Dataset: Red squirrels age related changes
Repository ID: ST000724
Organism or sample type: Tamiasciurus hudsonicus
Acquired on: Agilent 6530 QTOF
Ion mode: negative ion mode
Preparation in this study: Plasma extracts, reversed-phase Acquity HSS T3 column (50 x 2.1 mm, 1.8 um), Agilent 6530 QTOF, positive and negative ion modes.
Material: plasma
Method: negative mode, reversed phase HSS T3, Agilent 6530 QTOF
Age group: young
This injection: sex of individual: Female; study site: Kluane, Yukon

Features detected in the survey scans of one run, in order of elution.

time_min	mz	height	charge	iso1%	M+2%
22.22	714.506	8.7e2	-	-	-
22.22	375.253	8.6e2	-	-	-
22.23	132.941	1.9e3	-	-	-
22.23	213.185	1.8e3	-	-	-
22.23	324.175	1.3e3	-	-	-
22.23	427.196	1.2e3	-	-	-
22.23	812.446	9.0e2	1	49	-
22.23	201.889	8.2e2	-	-	-
22.23	457.152	1.3e3	-	-	-
22.23	464.293	1.3e3	-	-	-
22.23	162.839	1.0e3	-	-	-
22.24	590.346	3.5e3	1	34	-
22.24	136.892	2.1e3	-	-	-
22.24	953.539	1.6e3	1	73	-
22.24	207.836	1.2e3	-	-	-
22.24	748.398	1.1e3	1	51	-
22.25	379.139	1.8e3	-	-	-
22.25	782.437	1.3e3	1	45	63
22.25	502.148	1.2e3	-	-	-
22.25	904.543	1.1e3	1	56	85
22.25	494.112	9.7e2	-	-	-
22.25	889.551	9.7e2	-	-	-
22.25	306.917	9.4e2	-	-	-
22.25	492.119	8.8e2	-	-	-
22.25	794.438	8.8e2	1	50	-
22.25	349.243	8.7e2	-	-	-
22.25	752.401	8.6e2	-	-	-
22.25	104.953	8.1e2	-	-	-
22.26	680.379	3.3e3	1	40	-
22.26	700.401	2.6e3	1	41	28
22.26	668.378	2.1e3	1	42	-
22.26	650.368	1.7e3	1	39	-
22.26	690.389	1.6e3	-	-	-
22.26	242.943	1.5e3	-	-	-
22.26	516.161	8.9e2	-	-	-
22.27	684.368	3.0e3	1	36	-
22.27	762.405	2.0e3	-	-	-
22.27	750.420	1.8e3	1	42	-
22.27	275.169	1.7e3	-	-	-
22.27	205.840	1.2e3	-	-	-
